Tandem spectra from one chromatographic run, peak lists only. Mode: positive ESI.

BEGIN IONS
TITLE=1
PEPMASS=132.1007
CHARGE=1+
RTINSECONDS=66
59.067 292
60.074 900
62.922 677
73.022 853
103.948 999
105.061 309
105.946 562
106.893 903
107.041 386
107.896 249
END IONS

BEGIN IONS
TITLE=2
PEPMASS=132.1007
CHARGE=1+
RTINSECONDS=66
58.059 999
59.067 567
60.073 211
62.923 606
64.922 132
73.022 231
77.030 90
91.045 100
106.893 215
107.040 322
END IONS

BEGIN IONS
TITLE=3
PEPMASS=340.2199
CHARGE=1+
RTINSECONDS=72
58.064 31
125.103 34
128.107 21
151.173 18
156.100 46
185.126 309
186.124 20
305.053 24
323.205 25
340.223 999
END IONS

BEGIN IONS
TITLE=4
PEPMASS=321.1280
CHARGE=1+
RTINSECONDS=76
110.099 137
153.100 102
187.053 144
206.129 87
230.102 82
234.130 138
236.103 111
276.130 80
293.204 118
321.132 999
END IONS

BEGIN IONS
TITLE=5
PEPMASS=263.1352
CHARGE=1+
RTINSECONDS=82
126.112 132
138.074 67
163.057 88
180.074 172
194.165 281
195.102 999
196.101 287
196.155 199
245.143 76
249.074 63
END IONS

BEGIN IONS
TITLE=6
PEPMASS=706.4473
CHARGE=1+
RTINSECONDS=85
706.454 999
END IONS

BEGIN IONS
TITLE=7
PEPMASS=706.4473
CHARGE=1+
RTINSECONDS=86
189.110 5
706.455 999
END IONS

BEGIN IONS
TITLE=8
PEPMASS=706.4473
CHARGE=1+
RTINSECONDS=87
704.331 10
706.455 999
END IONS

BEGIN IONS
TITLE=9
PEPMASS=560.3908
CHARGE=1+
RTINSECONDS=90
400.242 36
560.391 999
END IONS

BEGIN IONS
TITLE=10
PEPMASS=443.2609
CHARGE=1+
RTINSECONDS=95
137.082 154
140.069 79
170.125 131
211.143 180
216.096 95
233.128 600
234.128 207
309.165 84
331.658 111
443.260 999
END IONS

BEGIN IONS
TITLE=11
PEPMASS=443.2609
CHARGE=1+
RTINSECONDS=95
70.065 999
71.066 270
86.094 161
113.067 164
143.071 146
183.149 118
215.101 152
216.105 180
233.126 260
247.120 159
END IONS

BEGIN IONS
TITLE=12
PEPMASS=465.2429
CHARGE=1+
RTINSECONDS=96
138.100 82
173.129 93
175.191 27
211.133 40
245.126 59
245.169 92
287.202 30
296.088 35
463.725 37
465.248 999
END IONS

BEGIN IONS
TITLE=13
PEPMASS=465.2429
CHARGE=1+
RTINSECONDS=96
59.058 312
97.063 596
123.079 336
161.064 258
210.124 999
245.089 334
245.125 428
266.093 278
320.975 362
411.172 260
END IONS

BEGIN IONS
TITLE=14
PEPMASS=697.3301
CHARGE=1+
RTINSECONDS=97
267.246 861
347.110 637
365.214 572
377.748 599
439.208 536
465.261 999
519.268 628
566.266 509
596.296 594
653.341 669
END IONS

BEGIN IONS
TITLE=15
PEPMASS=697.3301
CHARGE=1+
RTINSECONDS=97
86.115 226
140.089 446
164.027 353
201.009 270
319.165 290
439.252 190
519.263 470
596.292 471
653.316 999
654.321 180
END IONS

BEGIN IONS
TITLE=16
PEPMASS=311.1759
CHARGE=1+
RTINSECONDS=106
173.956 25
174.949 28
176.091 50
198.076 24
229.194 28
234.068 36
254.216 41
284.023 24
284.162 24
311.180 999
END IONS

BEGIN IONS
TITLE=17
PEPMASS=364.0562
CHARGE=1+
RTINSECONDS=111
50.002 179
80.049 270
89.058 234
171.037 184
254.007 288
279.130 172
337.051 759
339.052 449
340.046 315
364.057 999
END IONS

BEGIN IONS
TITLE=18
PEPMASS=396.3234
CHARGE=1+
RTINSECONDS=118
56.043 58
98.087 999
99.092 66
109.090 79
112.109 51
126.115 56
131.071 48
147.108 48
158.090 55
166.145 60
END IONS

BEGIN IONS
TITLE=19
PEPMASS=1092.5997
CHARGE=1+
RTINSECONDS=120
613.115 16
728.873 7
748.171 9
864.520 18
1057.513 6
1085.520 16
1086.699 11
1092.604 999
END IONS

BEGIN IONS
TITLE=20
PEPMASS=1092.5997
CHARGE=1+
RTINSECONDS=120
293.057 18
313.247 17
622.903 42
687.307 12
832.771 24
846.217 26
898.355 10
1053.120 20
1086.916 13
1092.603 999
END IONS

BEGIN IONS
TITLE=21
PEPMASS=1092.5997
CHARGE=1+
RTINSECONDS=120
394.238 43
578.355 17
756.464 18
1030.542 33
1030.608 30
1048.547 21
1049.563 27
1050.585 17
1086.040 34
1092.605 999
END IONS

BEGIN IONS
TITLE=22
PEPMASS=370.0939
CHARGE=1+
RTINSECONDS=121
153.103 185
153.124 246
172.955 394
181.122 999
183.119 333
189.984 490
211.142 361
249.182 167
344.088 226
354.196 218
END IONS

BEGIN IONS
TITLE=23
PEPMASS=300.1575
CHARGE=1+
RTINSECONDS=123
91.051 639
92.054 74
112.998 81
161.134 100
164.101 118
173.058 98
208.082 71
258.931 109
282.150 92
300.156 999
END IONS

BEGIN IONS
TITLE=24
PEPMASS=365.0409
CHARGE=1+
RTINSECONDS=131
50.001 75
81.030 999
82.039 120
89.060 47
175.083 137
237.110 53
338.035 160
339.033 87
340.024 152
365.041 187
END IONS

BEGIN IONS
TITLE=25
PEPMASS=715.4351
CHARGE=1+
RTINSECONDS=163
575.485 27
575.518 25
616.719 22
656.401 126
671.555 19
699.426 89
701.423 33
711.643 20
712.629 18
715.431 999
END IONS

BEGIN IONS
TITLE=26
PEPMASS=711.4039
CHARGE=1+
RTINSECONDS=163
192.131 42
235.142 39
323.177 48
405.266 23
433.303 20
492.347 22
509.288 20
662.436 25
707.223 23
711.406 999
END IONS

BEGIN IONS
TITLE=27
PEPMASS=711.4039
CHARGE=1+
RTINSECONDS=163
59.052 127
89.064 137
173.103 112
177.109 67
186.117 127
251.160 85
337.185 73
630.399 84
669.464 80
711.406 999
END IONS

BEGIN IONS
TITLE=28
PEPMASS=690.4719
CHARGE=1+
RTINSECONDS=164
549.487 999
550.492 440
551.487 76
561.309 207
599.356 84
617.368 331
618.369 246
655.429 118
672.410 92
673.427 128
END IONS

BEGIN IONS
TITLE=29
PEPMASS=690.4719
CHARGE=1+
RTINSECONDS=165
323.179 65
543.293 117
549.484 999
550.492 589
551.498 108
561.304 215
562.302 189
599.358 102
600.357 115
617.363 70
END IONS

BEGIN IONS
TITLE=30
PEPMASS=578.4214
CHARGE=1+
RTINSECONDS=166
171.138 335
189.144 194
199.169 112
227.202 223
356.316 102
397.328 208
398.334 130
415.343 999
416.340 721
417.346 139
END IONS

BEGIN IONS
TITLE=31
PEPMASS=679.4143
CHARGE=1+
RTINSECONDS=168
153.077 14
159.072 50
197.148 18
239.145 15
267.189 21
441.374 14
482.329 15
555.343 26
556.347 36
679.424 999
END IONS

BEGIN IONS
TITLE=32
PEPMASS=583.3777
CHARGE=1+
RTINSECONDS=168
133.082 719
149.061 397
169.041 374
253.210 450
333.223 547
413.250 538
437.328 999
552.397 618
565.295 500
579.740 474
END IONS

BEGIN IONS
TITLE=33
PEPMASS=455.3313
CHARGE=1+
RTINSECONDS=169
455.336 999
END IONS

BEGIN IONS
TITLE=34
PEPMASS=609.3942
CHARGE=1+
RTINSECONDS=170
81.032 28
365.239 13
440.268 24
463.345 11
557.242 16
565.558 53
566.569 50
609.397 999
END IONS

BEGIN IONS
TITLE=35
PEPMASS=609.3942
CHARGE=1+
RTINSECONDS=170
57.071 426
59.052 858
187.060 376
282.278 491
293.199 999
293.215 746
310.302 856
311.309 396
439.254 599
463.331 706
END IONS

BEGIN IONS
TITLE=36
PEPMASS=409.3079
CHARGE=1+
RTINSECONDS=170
81.066 30
163.150 45
191.108 46
243.095 30
251.181 28
265.151 24
267.180 26
285.183 104
369.115 30
409.309 999
END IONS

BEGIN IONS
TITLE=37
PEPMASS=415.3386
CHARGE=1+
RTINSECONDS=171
57.035 469
57.068 999
75.046 304
83.091 301
127.074 369
131.070 584
267.272 475
271.256 264
304.133 234
401.307 301
END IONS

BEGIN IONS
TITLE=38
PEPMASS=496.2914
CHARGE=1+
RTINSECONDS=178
234.072 68
496.292 999
END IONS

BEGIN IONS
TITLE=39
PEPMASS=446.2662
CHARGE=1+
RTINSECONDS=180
91.054 999
92.057 272
181.099 406
254.153 182
282.147 250
298.139 169
372.189 298
373.208 159
390.209 682
391.209 685
END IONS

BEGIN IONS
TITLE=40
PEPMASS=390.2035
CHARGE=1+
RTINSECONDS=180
91.055 999
92.061 67
99.045 46
181.100 240
281.054 41
282.138 51
299.143 67
334.677 43
376.272 51
390.203 117
END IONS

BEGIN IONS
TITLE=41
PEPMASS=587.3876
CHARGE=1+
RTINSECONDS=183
87.044 14
175.133 34
225.218 22
255.075 10
337.269 19
402.294 19
448.800 22
570.354 6
587.393 999
END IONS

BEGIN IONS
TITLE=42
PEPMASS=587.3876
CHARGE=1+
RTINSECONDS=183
117.088 28
137.129 48
221.187 14
230.067 13
350.140 13
409.289 16
504.410 22
543.453 8
582.675 14
587.390 999
END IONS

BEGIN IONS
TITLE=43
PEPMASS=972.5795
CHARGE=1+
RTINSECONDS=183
461.105 14
566.893 13
594.328 17
640.446 13
663.471 11
871.490 11
899.485 9
955.306 12
970.645 10
972.588 999
END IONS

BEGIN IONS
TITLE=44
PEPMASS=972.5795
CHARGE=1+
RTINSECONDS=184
88.083 17
140.064 31
219.186 34
611.887 19
662.426 27
695.413 20
738.965 16
917.532 27
967.986 28
972.587 999
END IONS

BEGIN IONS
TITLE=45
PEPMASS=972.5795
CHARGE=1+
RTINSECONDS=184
57.034 82
125.100 32
158.968 43
219.167 31
411.249 35
522.250 46
871.490 90
872.490 36
916.527 70
972.589 999
END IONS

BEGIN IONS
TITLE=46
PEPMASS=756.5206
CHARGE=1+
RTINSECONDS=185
69.038 81
205.129 19
331.241 22
463.295 29
671.452 86
672.456 27
689.465 75
690.457 50
707.474 22
756.526 999
END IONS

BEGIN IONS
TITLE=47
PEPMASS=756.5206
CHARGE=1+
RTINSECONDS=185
81.074 271
447.311 215
463.306 205
671.461 266
672.464 269
689.467 675
690.483 518
691.450 234
708.470 263
756.525 999
END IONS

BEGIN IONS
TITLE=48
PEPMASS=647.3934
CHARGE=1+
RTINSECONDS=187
131.084 161
259.172 49
318.740 77
358.038 30
360.291 56
408.281 67
647.387 999
END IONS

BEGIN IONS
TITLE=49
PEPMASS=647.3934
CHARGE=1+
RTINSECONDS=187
177.106 36
205.147 46
335.273 27
365.265 30
410.234 31
589.530 28
616.470 19
645.742 18
647.388 999
END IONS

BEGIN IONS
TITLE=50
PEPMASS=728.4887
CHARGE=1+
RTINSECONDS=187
242.282 252
265.166 269
273.236 999
342.355 363
405.269 598
424.761 273
443.350 437
643.410 304
661.432 310
711.554 576
END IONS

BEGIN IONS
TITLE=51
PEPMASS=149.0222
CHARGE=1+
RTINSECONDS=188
91.052 291
93.033 493
107.062 198
121.036 337
121.065 253
149.021 999
END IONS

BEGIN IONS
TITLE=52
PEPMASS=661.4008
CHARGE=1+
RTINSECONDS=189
59.058 64
223.084 20
277.182 36
294.360 18
419.175 18
448.544 27
527.333 30
608.382 22
658.133 30
661.407 999
END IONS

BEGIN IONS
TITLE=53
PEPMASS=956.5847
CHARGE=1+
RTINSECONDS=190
65.041 7
69.071 23
141.068 10
387.264 9
536.334 11
842.620 13
899.506 7
938.954 16
956.594 999
END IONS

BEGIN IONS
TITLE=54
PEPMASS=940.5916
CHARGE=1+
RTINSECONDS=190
935.409 176
940.588 999
END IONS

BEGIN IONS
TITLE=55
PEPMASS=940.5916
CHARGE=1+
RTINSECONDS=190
158.114 190
288.273 142
313.735 131
327.198 335
396.290 230
420.222 260
481.380 245
742.324 192
869.460 306
940.592 999
END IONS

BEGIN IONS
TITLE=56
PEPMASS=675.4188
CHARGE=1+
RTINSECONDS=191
81.032 9
675.426 999
END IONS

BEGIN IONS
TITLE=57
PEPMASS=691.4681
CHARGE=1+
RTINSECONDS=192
57.068 36
227.196 37
309.197 16
323.138 17
435.235 632
436.240 163
437.238 35
453.238 90
487.356 16
691.475 999
END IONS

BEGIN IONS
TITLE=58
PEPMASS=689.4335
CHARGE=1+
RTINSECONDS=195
119.083 14
473.387 7
490.879 8
498.292 5
574.381 16
617.638 9
636.484 19
643.419 11
647.478 21
689.438 999
END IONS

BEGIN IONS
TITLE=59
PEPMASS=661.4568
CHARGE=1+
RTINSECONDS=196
57.071 118
59.057 88
291.214 108
328.757 124
391.206 152
579.441 132
607.378 110
607.407 146
655.988 273
661.462 999
END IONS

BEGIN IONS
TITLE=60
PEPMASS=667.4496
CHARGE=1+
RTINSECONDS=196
97.029 512
119.096 374
120.093 817
210.155 422
267.263 395
280.126 474
316.720 993
518.332 376
533.376 475
653.445 999
END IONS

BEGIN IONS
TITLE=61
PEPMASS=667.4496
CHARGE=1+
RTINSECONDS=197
99.115 209
119.085 999
120.085 644
166.086 215
222.135 510
332.180 264
356.314 236
431.369 186
633.457 205
652.527 365
END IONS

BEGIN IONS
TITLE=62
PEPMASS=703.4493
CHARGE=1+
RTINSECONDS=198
703.066 6
703.457 999
END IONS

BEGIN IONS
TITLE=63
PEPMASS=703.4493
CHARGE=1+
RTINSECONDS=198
703.457 999
END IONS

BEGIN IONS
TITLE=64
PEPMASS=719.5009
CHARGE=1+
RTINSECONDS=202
59.057 48
135.823 23
380.084 18
397.275 14
433.338 8
435.232 180
436.244 38
453.235 17
714.534 23
719.504 999
END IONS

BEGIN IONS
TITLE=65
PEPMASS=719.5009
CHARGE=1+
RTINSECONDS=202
301.274 35
327.754 88
397.271 53
435.234 656
436.241 152
437.240 30
453.248 41
516.352 50
530.359 44
719.505 999
END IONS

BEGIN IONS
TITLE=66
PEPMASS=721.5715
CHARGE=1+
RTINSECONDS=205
59.048 11
157.125 13
325.310 11
389.243 15
397.273 39
398.292 9
551.447 9
630.465 9
679.428 11
721.575 999
END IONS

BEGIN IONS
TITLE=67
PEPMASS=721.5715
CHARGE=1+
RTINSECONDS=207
173.161 16
175.137 19
225.124 22
357.009 16
384.300 29
389.322 19
397.274 77
714.041 20
714.535 18
721.575 999
END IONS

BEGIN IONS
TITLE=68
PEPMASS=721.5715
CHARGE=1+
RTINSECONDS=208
57.067 146
59.049 597
117.108 117
127.108 97
347.296 112
397.273 999
398.277 234
399.274 153
441.287 95
551.315 98
END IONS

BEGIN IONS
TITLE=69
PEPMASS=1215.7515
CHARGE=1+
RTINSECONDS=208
207.033 69
295.102 67
317.168 65
410.198 38
937.547 46
973.610 19
1155.615 18
1208.695 24
1212.196 18
1215.767 999
END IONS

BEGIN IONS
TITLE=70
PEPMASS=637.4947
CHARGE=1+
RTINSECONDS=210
269.244 55
368.730 54
594.597 11
620.452 13
637.499 999
END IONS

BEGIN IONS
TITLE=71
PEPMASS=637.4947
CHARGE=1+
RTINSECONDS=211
57.068 690
71.086 652
73.033 898
125.095 562
152.070 795
175.146 432
207.029 441
209.130 999
269.260 583
512.361 387
END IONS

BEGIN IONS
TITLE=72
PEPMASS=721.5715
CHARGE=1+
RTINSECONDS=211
87.041 27
203.127 45
212.259 37
221.084 22
281.058 25
347.290 31
397.271 79
456.303 39
703.395 31
721.579 999
END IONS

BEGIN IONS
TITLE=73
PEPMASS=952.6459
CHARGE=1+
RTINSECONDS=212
59.050 90
309.232 23
447.360 41
695.407 72
696.408 56
713.418 29
737.752 66
931.294 61
949.196 22
952.657 999
END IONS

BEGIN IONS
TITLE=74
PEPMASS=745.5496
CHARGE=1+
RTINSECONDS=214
173.819 42
435.228 72
445.005 29
461.295 36
491.118 31
741.068 11
742.166 113
742.711 33
742.787 18
745.558 999
END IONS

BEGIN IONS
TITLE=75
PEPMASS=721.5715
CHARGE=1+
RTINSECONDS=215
59.059 999
309.281 101
366.292 140
397.269 380
399.278 156
503.107 272
567.312 357
671.521 82
680.133 269
680.439 149
END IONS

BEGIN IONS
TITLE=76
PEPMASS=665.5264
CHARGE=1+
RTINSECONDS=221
115.084 12
160.033 20
283.260 11
311.292 25
324.252 8
381.260 5
403.231 10
647.508 15
665.531 999
END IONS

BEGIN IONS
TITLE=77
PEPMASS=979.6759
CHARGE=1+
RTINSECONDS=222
695.413 82
696.436 61
934.383 31
945.626 64
974.861 16
975.150 21
979.682 999
END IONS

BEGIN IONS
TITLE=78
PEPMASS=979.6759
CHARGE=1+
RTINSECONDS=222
80.946 69
101.098 121
681.584 57
695.417 193
696.424 100
697.428 50
714.443 65
843.502 66
976.328 57
979.676 999
END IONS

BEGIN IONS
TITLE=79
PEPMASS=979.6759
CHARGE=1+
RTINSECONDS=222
695.412 999
695.585 41
696.412 589
697.099 40
697.415 310
704.422 53
714.442 39
923.706 69
946.717 44
979.676 489
END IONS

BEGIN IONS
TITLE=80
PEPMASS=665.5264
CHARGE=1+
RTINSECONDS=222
210.185 24
553.333 11
556.603 15
609.407 15
663.302 6
665.532 999
END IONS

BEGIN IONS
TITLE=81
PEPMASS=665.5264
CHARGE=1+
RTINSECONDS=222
439.204 18
496.273 34
497.283 52
552.340 20
553.337 65
609.396 148
611.408 14
662.414 10
663.401 18
665.534 999
END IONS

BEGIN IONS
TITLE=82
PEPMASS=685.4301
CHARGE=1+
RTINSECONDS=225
685.438 999
END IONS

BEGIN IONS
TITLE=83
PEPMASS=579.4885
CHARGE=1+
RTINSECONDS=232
476.017 29
511.995 87
520.375 35
533.206 115
537.527 170
576.089 12
577.388 38
579.491 999
END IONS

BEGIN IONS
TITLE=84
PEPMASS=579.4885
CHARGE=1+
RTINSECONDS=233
72.085 212
123.114 162
131.104 203
169.192 116
206.973 146
283.289 110
324.321 162
441.862 171
563.590 106
579.497 999
END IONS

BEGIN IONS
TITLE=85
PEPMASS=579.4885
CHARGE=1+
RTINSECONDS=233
69.066 999
83.049 261
85.098 445
163.146 259
166.122 266
262.970 235
282.273 965
433.281 157
460.942 135
579.488 498
END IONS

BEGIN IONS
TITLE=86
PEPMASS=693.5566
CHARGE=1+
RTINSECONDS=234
324.365 10
634.309 6
693.563 999
END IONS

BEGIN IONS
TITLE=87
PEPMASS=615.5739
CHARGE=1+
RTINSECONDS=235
59.047 16
242.279 10
307.095 6
311.291 21
323.182 26
615.578 999
END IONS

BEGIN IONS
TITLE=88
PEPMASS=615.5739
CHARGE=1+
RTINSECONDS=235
69.066 26
88.045 21
193.092 9
302.027 10
307.271 11
345.009 16
376.265 13
377.256 22
571.619 29
615.577 999
END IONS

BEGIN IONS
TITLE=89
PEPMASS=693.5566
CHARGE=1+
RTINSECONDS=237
59.058 16
358.818 5
479.993 6
609.913 6
689.240 20
693.564 999
END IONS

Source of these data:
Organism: Antarctic bacteria
Mass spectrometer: Agilent QTOF
Study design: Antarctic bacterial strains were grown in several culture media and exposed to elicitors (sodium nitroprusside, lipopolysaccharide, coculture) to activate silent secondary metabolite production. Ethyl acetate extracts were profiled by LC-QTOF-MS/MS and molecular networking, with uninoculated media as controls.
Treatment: untreated control
Medium: SCA
Title: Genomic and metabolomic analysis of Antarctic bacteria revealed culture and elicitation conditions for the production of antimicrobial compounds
